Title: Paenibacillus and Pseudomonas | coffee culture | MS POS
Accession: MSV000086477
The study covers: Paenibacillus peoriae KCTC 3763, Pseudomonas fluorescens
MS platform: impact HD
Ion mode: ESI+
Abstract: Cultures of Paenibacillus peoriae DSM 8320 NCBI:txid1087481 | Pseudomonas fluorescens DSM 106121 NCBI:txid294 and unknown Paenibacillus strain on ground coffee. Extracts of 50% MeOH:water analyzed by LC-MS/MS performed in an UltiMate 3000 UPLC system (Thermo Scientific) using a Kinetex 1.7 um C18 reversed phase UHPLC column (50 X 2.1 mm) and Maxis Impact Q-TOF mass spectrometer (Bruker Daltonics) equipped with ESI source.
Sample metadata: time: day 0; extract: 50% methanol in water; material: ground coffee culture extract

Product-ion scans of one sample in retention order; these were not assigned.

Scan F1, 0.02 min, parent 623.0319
331.9388:7 351.9477:6 393.9604:15 413.9671:10 415.9640:13 455.9793:14 457.9754:4 475.9868:18 477.9829:28 540.0023:79 541.0056:8 558.0141:27 623.0319:100

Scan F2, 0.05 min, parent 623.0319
331.9405:7 351.9469:4 353.9409:4 393.9602:15 413.9668:13 415.9649:7 455.9821:17 457.9762:5 475.9890:15 477.9836:31 540.0034:83 541.0041:8 558.0144:27 623.0321:100

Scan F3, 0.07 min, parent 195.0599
83.0120:7 108.9971:4 110.0292:25 123.0032:13 132.9209:2 138.0294:100 139.0325:6 150.9345:2 195.0596:29

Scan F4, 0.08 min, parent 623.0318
289.9256:5 331.9401:9 351.9477:5 353.9431:5 393.9600:18 413.9676:13 415.9638:12 455.9821:16 457.9765:5 475.9872:19 477.9839:34 540.0027:91 541.0067:9 558.0148:30 623.0319:100

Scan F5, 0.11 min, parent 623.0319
331.9396:7 351.9464:7 393.9600:13 413.9678:10 415.9623:11 455.9805:15 457.9756:5 475.9867:16 477.9833:33 540.0029:81 541.0046:11 558.0145:29 623.0310:100

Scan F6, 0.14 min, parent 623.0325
289.9258:7 331.9379:6 351.9482:7 393.9592:15 413.9659:11 415.9640:13 455.9811:18 457.9763:5 475.9872:18 477.9823:32 540.0031:92 541.0062:11 558.0139:30 623.0324:100

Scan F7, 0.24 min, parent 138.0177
77.9846:11 78.9935:8 92.0037:32 93.0113:13 94.0195:42 95.9970:9 107.0298:9 110.0177:24 111.0215:3 120.0385:3 125.0068:4 136.0038:3 136.0368:2 138.0181:100

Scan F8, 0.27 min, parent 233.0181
78.9919:5 94.0192:100 95.0226:5 98.9314:4 104.0644:7 110.9643:4 118.9781:15 126.9882:4 136.9030:16 136.9942:12 138.0177:11 143.9900:3 144.9983:11 146.0037:6 160.9939:4 162.9581:3 163.0126:14 172.9976:4 175.0126:9 188.9961:6 191.0152:3 203.0224:4

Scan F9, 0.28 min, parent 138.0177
67.0014:3 77.9852:5 78.9918:7 92.0030:50 93.0101:20 94.0191:55 95.0222:5 95.9980:13 98.9296:3 107.0303:26 108.0345:3 110.0173:14 120.0375:4 125.0069:9 136.0011:4 138.0173:100

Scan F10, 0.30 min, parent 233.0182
94.0200:100 95.0246:16 100.9634:11 104.0633:11 110.0195:24 118.9778:20 122.0587:6 124.0364:92 126.9878:5 127.9855:6 136.9028:12 136.9937:8 137.9927:6 138.0168:33 138.9912:6 139.0205:10 145.0000:11 152.9961:8 154.0861:5 163.0119:5 174.0086:5 188.9969:7

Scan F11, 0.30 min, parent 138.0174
65.9815:3 65.9919:3 77.9834:14 78.9921:10 92.0032:38 93.0111:10 94.0188:45 94.9908:3 95.0234:6 95.9990:9 106.0252:3 107.0284:17 108.0003:7 108.0336:3 109.0085:7 110.0183:14 118.9942:15 120.0393:5 122.0217:9 125.0066:7 136.0384:16 138.0175:100

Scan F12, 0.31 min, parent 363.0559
118.9779:3 124.9513:4 126.9867:2 131.9843:3 136.9027:3 138.0178:100 139.0195:3 159.0121:5 166.9171:4 169.0629:6 175.0235:3 175.9830:5 184.9845:3 187.0135:3 192.9379:3 200.0528:4 201.0337:2 204.0744:7 207.9840:3 228.1184:10 247.0441:4 361.1477:4

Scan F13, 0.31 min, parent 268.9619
86.9977:6 98.0153:4 104.0634:4 108.0366:3 120.0399:5 131.0912:3 136.0228:7 137.0085:4 138.0180:65 138.0535:6 139.0215:7 141.0298:25 146.0817:11 165.0692:14 166.0720:3 178.0559:3 183.0822:18 184.0165:3 210.0961:10 211.0814:100 212.0841:12 267.1105:3

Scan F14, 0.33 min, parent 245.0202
100.9642:55 107.0308:9 110.9599:9 112.0086:23 118.9780:100 119.9792:16 120.9775:13 122.0569:30 124.0367:59 126.9831:9 136.9935:81 137.9951:13 138.0183:11 138.9900:11 141.9976:13 142.9836:29 145.0002:11 157.0013:10 160.9973:36 175.0142:8 179.0089:25 187.0151:12

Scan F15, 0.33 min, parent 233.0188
82.0042:10 94.0189:16 100.9643:16 110.0281:100 118.9782:15 121.0010:8 124.0360:41 126.0159:13 126.9857:13 130.9806:11 132.9964:8 136.9926:17 144.9991:16 154.0410:8 159.0175:8 162.0687:8 163.0111:19 173.0343:13 174.0466:21 190.0617:8 191.0111:9 191.0471:16

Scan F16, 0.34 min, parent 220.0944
94.0193:3 107.0301:4 118.9952:8 120.0405:4 132.0418:5 135.0292:4 136.0246:36 136.9920:3 148.0266:84 149.0293:8 159.0315:4 160.0285:95 161.0307:7 176.0639:11 178.9915:4 185.0530:4 186.0482:6 187.0558:4 194.0891:3 202.0820:24 203.0828:3 220.0947:100

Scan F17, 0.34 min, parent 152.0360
80.0005:12 92.0028:30 93.0098:10 94.0205:9 96.0011:7 106.0222:22 107.0283:20 108.0029:9 108.0367:9 109.0092:25 110.0178:20 120.0406:28 122.0201:24 123.0266:20 125.0077:28 133.0150:9 134.0227:29 134.9925:5 136.0394:8 138.0171:9 150.0559:12 152.0369:100

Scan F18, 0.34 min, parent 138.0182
78.9908:11 79.9986:8 91.9775:13 92.0032:39 93.0107:46 94.0192:54 95.9985:12 107.0296:21 108.0024:21 109.0079:15 110.0182:39 111.9990:15 117.0171:9 118.0224:7 118.9948:66 120.0391:9 122.0182:12 123.0268:14 125.0082:10 136.0264:35 136.0358:37 138.0185:100

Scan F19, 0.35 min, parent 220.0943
98.9309:4 100.9645:4 107.0299:5 118.9795:7 118.9945:9 120.0406:4 132.0417:4 135.0289:5 136.0249:37 136.9930:5 148.0267:93 149.0304:7 159.0325:3 160.0290:69 161.0327:5 163.9659:4 176.0632:13 178.9935:4 186.0485:5 187.0566:5 202.0824:22 220.0948:100

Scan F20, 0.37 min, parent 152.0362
80.0004:13 81.0073:2 92.0033:4 106.0214:4 107.0297:3 108.0013:9 109.0100:100 110.0157:11 120.0408:3 122.0203:8 123.0280:4 125.0080:2 133.0138:2 134.0229:6 134.9932:2 136.0389:4 150.0567:7 152.0361:27

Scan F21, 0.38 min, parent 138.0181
77.9846:12 80.0000:8 92.0032:51 93.0114:89 93.9839:7 94.0191:63 95.9983:17 108.0017:21 110.0179:76 110.9925:5 111.0200:8 111.9977:14 118.9943:33 119.9992:8 120.0407:17 121.0391:5 122.0208:7 123.0301:20 124.0004:6 125.0077:8 136.0378:40 138.0179:100

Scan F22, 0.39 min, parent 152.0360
80.0002:17 82.0148:2 92.0026:3 93.0116:3 94.0191:2 95.9999:3 106.0214:3 107.0293:3 108.0021:8 109.0099:100 110.0158:11 117.0160:3 120.0405:2 122.0199:10 123.0273:3 125.0077:3 126.0151:3 134.0237:5 134.9925:3 136.0394:4 150.0568:14 152.0368:21

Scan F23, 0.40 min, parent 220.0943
98.9312:13 107.0302:13 110.0181:24 118.9788:13 118.9952:10 120.0416:8 132.0416:9 134.0230:11 136.0246:35 136.9920:8 148.0267:100 160.0289:65 161.0334:9 163.9674:8 174.0620:8 176.0398:9 176.0712:14 178.9921:8 187.0570:8 202.0816:19 218.0925:15 220.0948:90

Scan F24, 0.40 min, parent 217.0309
98.9309:76 100.9643:34 107.0295:20 110.0177:100 116.9447:49 118.9784:81 120.9764:22 132.0402:17 134.9589:21 136.0248:36 136.9929:74 138.9908:18 144.9987:22 148.0271:92 154.9885:20 159.0313:18 160.0285:87 172.0807:17 174.0613:18 176.0634:23 202.0841:34 215.0911:21

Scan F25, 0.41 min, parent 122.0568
64.9852:2 79.9999:7 81.0075:3 92.0037:32 93.0071:3 94.0198:2 96.0016:3 106.0223:17 107.0300:100 108.0341:11 109.0094:7 110.0175:3 122.0567:21

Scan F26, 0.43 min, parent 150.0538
80.0009:6 80.9854:3 93.0119:3 93.9940:3 94.0204:3 106.0221:5 107.0294:4 108.0013:24 109.0097:22 110.0170:3 117.0165:6 118.9952:3 120.0045:7 122.0201:24 123.0264:10 126.0161:6 131.0226:6 133.0143:9 134.0228:9 135.0183:6 148.0394:4 150.0561:100

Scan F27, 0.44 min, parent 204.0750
100.9642:6 107.0303:35 108.0018:4 118.9785:11 125.0081:5 132.0433:12 133.0501:4 134.0231:7 136.9926:9 144.0451:13 146.0247:4 146.0596:5 148.0407:4 158.0634:24 159.0684:5 160.0314:6 176.0759:4 178.0555:6 186.0627:11 187.0684:8 202.0594:10 204.0754:100

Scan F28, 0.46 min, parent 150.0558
80.0000:8 80.9852:7 92.0042:2 94.0198:4 104.0059:3 106.0221:4 107.0288:5 108.0015:25 109.0099:24 110.0165:3 117.0158:8 120.0047:10 120.0407:4 122.0199:16 123.0257:6 126.0163:9 131.0233:3 132.0431:3 133.0145:8 134.0226:7 148.0416:4 150.0567:100

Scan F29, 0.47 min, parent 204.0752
100.9636:3 106.0214:3 107.0304:33 108.0011:4 118.9784:4 125.0084:6 131.0361:3 132.0421:9 134.0225:6 144.0450:19 145.0466:4 146.0249:3 146.0608:5 158.0636:26 159.0685:7 160.0405:6 174.0601:4 178.0566:5 186.0621:11 187.0692:8 202.0595:9 204.0754:100

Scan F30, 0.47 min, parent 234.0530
107.0292:18 108.0023:100 109.0094:37 110.0285:51 117.9786:22 120.0408:41 124.0363:36 134.0228:27 136.0019:19 136.0386:21 145.0401:19 146.0230:19 148.0406:39 160.0420:74 162.0461:34 178.0506:18 188.0409:92 190.0547:23 206.0544:25 232.0722:26 232.1088:37 234.0521:22

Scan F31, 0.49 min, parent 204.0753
95.9983:3 107.0301:41 108.0012:5 108.0350:4 125.0082:7 131.0348:4 132.0425:6 134.0229:9 144.0451:21 145.0466:5 146.0607:7 148.0409:7 158.0634:28 159.0683:8 160.0412:5 162.0576:3 174.0607:5 178.0565:6 186.0618:11 187.0689:10 202.0594:20 204.0752:100

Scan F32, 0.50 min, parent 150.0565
80.0003:9 80.9847:11 92.0027:2 94.0191:2 104.0065:2 106.0221:2 107.0295:2 108.0016:23 109.0095:27 110.0166:3 117.0169:5 120.0042:15 122.0201:15 126.0157:14 131.0217:2 132.0401:2 133.0135:3 134.0219:8 135.0313:3 148.0395:3 148.0777:3 150.0567:100

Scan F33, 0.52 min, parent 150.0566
80.0006:11 80.9848:25 92.0030:4 93.0107:3 95.9993:3 104.0069:3 106.0224:3 107.0296:4 108.0019:26 109.0098:30 110.0170:5 117.0176:4 120.0047:11 122.0201:15 126.0155:16 132.0440:4 134.0221:14 135.0307:5 137.0104:4 148.0405:4 148.0768:4 150.0568:100

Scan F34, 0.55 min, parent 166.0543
91.0078:10 93.0242:6 94.0198:4 103.0106:70 104.0126:4 105.0001:3 107.0175:17 108.0023:4 108.0256:7 109.0095:6 119.0199:17 120.0406:100 121.0411:10 122.0214:7 123.0281:10 133.0152:4 136.0375:6 138.0174:4 148.0400:4 164.0386:6 164.0739:6 166.0549:13

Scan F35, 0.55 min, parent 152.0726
80.0002:10 80.9844:54 92.0028:14 93.0113:38 94.0164:9 96.0001:6 106.0227:13 108.0020:26 108.0379:8 109.0095:45 110.0175:13 120.0044:10 122.0210:26 124.0355:9 126.0159:11 134.0222:19 134.0592:9 135.0310:7 137.0101:18 137.0472:11 150.0566:100 152.0733:10

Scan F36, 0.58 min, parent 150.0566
80.0009:5 80.9847:10 92.0033:7 93.0113:79 94.0170:8 95.9993:6 106.0220:30 107.0297:12 108.0014:18 109.0097:20 110.0171:6 120.0040:7 120.0405:6 122.0200:23 126.0176:6 132.0429:15 133.0484:6 134.0228:12 135.0294:6 137.0469:6 148.0770:9 150.0569:100

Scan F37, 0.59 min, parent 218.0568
98.9311:4 107.0303:4 120.0411:5 131.0349:4 132.0426:16 133.0461:4 144.0450:11 146.0608:18 148.0273:7 148.0771:4 151.0277:8 157.0520:4 158.0632:5 160.0312:8 172.0452:10 173.0425:4 174.0614:13 176.0399:4 188.0416:18 190.0570:10 216.0768:18 218.0561:100

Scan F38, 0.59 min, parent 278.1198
91.0076:8 96.0353:8 98.9305:9 120.0411:20 123.0042:17 136.0390:21 137.0234:32 149.0243:10 165.0231:16 170.0283:7 175.0454:7 183.0516:8 189.0612:8 201.0646:30 202.0626:8 216.0409:26 232.1099:17 258.0551:7 260.1073:40 276.1049:29 276.1386:8 278.1209:100

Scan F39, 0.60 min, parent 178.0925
92.0032:9 106.0223:9 107.0301:74 108.0373:33 117.0168:5 120.0407:55 121.0470:12 122.0201:8 123.0277:4 125.0078:7 132.0428:45 133.0152:6 133.0495:15 134.0231:7 134.0588:7 136.0390:10 146.0591:5 150.0202:8 160.0430:7 165.0460:10 176.0402:6 178.0928:100

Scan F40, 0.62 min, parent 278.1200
91.0075:16 96.0360:11 98.9303:12 116.0296:8 116.9447:7 119.0085:13 120.0402:20 123.0043:18 136.0385:28 137.0229:38 149.0262:10 165.0223:16 170.0287:9 183.0519:9 201.0641:33 202.0629:7 216.0412:20 232.1093:17 260.1082:46 276.1033:28 276.1409:11 278.1205:100

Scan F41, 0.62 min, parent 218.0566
98.9310:4 107.0302:5 120.0413:5 122.0201:3 131.0340:4 132.0426:21 138.0186:4 144.0447:10 146.0610:14 148.0285:4 151.0279:9 157.0509:4 160.0348:5 162.0588:3 172.0458:10 174.0607:13 176.0393:4 188.0419:17 189.0484:4 190.0574:11 216.0771:15 218.0567:100

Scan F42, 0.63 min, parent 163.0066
80.0005:17 88.9919:52 94.0202:17 103.0108:8 106.0215:19 107.0296:12 108.0022:8 109.0097:100 116.9925:12 118.0241:10 120.0407:26 121.0460:7 122.0200:32 123.0274:11 133.0143:10 134.0230:19 135.0071:22 136.0385:29 146.0250:11 147.0325:17 148.0385:12 161.0407:13

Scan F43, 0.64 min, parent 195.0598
83.0120:6 95.9989:2 108.9972:4 110.0292:24 123.0031:16 123.0270:2 124.0090:3 134.0223:3 136.0383:4 138.0296:100 139.0325:5 148.0406:2 150.0566:5 195.0599:27

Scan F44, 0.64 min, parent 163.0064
88.9918:98 91.0085:12 94.0191:16 106.0218:28 107.0298:28 108.0386:14 109.0095:100 116.9929:34 118.0243:29 120.0413:46 122.0192:39 123.0272:23 133.0133:13 134.0231:29 135.0078:36 136.0385:54 145.0398:20 146.0269:14 147.0338:21 148.0404:24 148.9939:14 161.0401:26

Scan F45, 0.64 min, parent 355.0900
116.9931:4 135.0069:15 144.9930:12 163.0066:100 164.0101:8

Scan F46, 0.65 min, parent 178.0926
80.9848:100 92.0035:6 106.0226:6 107.0303:49 108.0377:24 120.0406:38 121.0484:11 122.0193:10 123.0281:12 130.0276:6 132.0427:35 133.0143:10 133.0500:8 134.0223:12 134.0590:7 136.0390:13 138.0296:6 148.0407:8 150.0203:8 160.0431:7 165.0468:9 178.0923:69

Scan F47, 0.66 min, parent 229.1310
70.0134:100 72.0302:17 83.9969:43 94.0185:11 96.0353:17 107.0289:13 122.0205:17 125.0300:16 135.0521:13 137.0722:19 138.0460:21 142.0868:12 144.0431:22 149.0381:21 151.0043:11 151.0512:11 152.0370:15 181.0665:23 184.0452:12 184.0689:11 186.0626:11 229.1303:11

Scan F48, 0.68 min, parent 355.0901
116.9930:4 135.0068:15 144.9929:11 163.0066:100 164.0099:9

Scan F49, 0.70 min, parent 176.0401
80.9847:100 81.9884:4 92.0034:5 93.0111:3 94.0202:4 107.0304:21 111.9969:4 120.0399:4 122.0209:4 125.0081:10 130.0272:9 131.0345:13 132.0418:10 134.0228:5 144.0451:42 145.0495:6 146.0605:9 148.0410:3 160.0316:4 173.0531:7 174.0607:85 176.0402:4

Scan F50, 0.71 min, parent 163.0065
88.9920:100 94.0206:15 106.0221:15 107.0199:18 109.0094:15 116.9935:29 120.0042:15 120.0411:20 122.0197:28 123.0284:30 133.0141:17 134.0218:30 135.0080:36 135.0544:15 136.0384:42 145.0396:18 147.0331:24 147.9866:36 148.0404:37 148.9934:17 149.0466:22 161.0382:41

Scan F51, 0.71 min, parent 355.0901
116.9929:4 135.0068:15 144.9931:12 163.0067:100 164.0105:9

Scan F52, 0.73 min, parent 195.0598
83.0119:5 108.9981:3 110.0289:24 123.0030:12 136.0400:2 138.0296:100 139.0325:5 148.0395:2 150.0564:3 195.0598:28

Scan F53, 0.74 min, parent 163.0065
80.9843:13 88.9918:100 94.0197:13 106.0220:22 107.0286:17 116.9940:31 120.0033:12 120.0407:17 122.0203:30 123.0276:26 133.0161:16 133.0399:14 134.0225:24 135.0067:41 136.0386:37 145.0406:11 147.0324:16 147.9866:23 148.0400:20 148.9949:13 149.0483:22 161.0385:70

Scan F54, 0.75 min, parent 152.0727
80.0005:12 80.9849:32 93.0108:16 95.9991:100 106.0219:18 107.0183:12 108.0013:23 108.0364:11 109.0096:47 110.0172:55 117.0158:12 122.0201:22 123.0288:13 124.0363:31 134.0225:39 135.0303:15 137.0457:14 139.0267:23 141.0066:11 148.0411:11 150.0563:84 152.0723:22

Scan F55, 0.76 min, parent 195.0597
83.0121:5 108.0019:3 108.9976:4 110.0290:24 123.0035:13 134.0224:2 136.0378:3 138.0294:100 139.0324:6 148.0404:2 150.0570:3 195.0601:29

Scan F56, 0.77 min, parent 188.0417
91.0078:18 108.0014:4 115.0131:30 116.0201:8 117.0170:22 118.0245:100 119.0286:8 126.9993:5 132.0410:5 133.0146:5 142.0299:33 143.0369:80 144.0451:40 145.0458:6 146.0249:41 147.0292:6 158.0629:5 160.0437:11 160.0796:9 170.0278:8 172.0448:8 188.0414:16

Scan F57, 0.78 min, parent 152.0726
80.0012:10 80.9840:18 93.0112:9 94.0198:9 95.9990:100 97.0026:6 108.0012:12 109.0096:24 110.0178:33 111.0251:7 117.0157:9 122.0192:17 123.0283:5 124.0358:19 126.0164:7 134.0232:21 135.0290:13 137.0477:6 139.0256:11 141.0046:6 150.0565:37 152.0724:26

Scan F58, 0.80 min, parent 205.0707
91.0086:8 107.0300:7 108.0106:5 115.0130:19 117.0174:15 118.0245:100 119.0286:7 127.0002:47 130.0265:20 132.0431:31 134.0231:7 142.0290:25 143.0371:47 144.0447:45 145.0464:8 146.0248:87 147.0296:8 148.0397:7 159.0595:17 160.0423:9 170.0287:19 188.0426:16

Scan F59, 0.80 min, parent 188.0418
91.0072:14 105.9861:13 115.0127:33 116.0178:7 117.0176:22 118.0243:100 119.0289:6 127.0011:9 130.0270:7 132.0425:7 133.0158:7 142.0286:33 143.0369:82 144.0448:54 145.0479:6 146.0247:41 160.0426:18 160.0796:7 162.0581:7 170.0308:10 172.0452:8 188.0416:33

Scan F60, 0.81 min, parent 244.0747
80.0009:4 84.0337:3 108.0020:81 109.0070:8 113.0655:3 113.9964:4 120.0415:2 122.0203:18 123.0046:100 124.0086:6 126.0158:8 134.0231:7 141.0659:4 141.9962:13 182.9677:3 198.0638:3 200.9817:3 225.1375:4 244.0754:86

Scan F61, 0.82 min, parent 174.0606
80.9850:8 91.0081:2 92.0036:4 93.0111:4 94.0199:4 103.0110:2 106.0219:2 107.0300:18 115.0132:3 120.0403:2 125.0078:8 130.0268:10 131.0346:14 132.0424:8 133.0148:2 134.0225:2 144.0451:48 145.0500:7 146.0610:11 148.0406:5 158.0266:1 174.0607:100

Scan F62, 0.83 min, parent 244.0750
80.0001:3 104.9902:3 108.0019:85 109.0074:8 113.0646:2 113.9966:2 122.0206:22 123.0045:100 124.0085:8 126.0159:8 134.0222:8 137.0236:2 141.0662:3 141.9968:10 225.1359:2 244.0749:90

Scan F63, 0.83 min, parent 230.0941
154.0310:3 172.0444:6 200.0435:32 201.0464:4 214.0607:3 215.0688:100 216.0720:11 230.0943:64
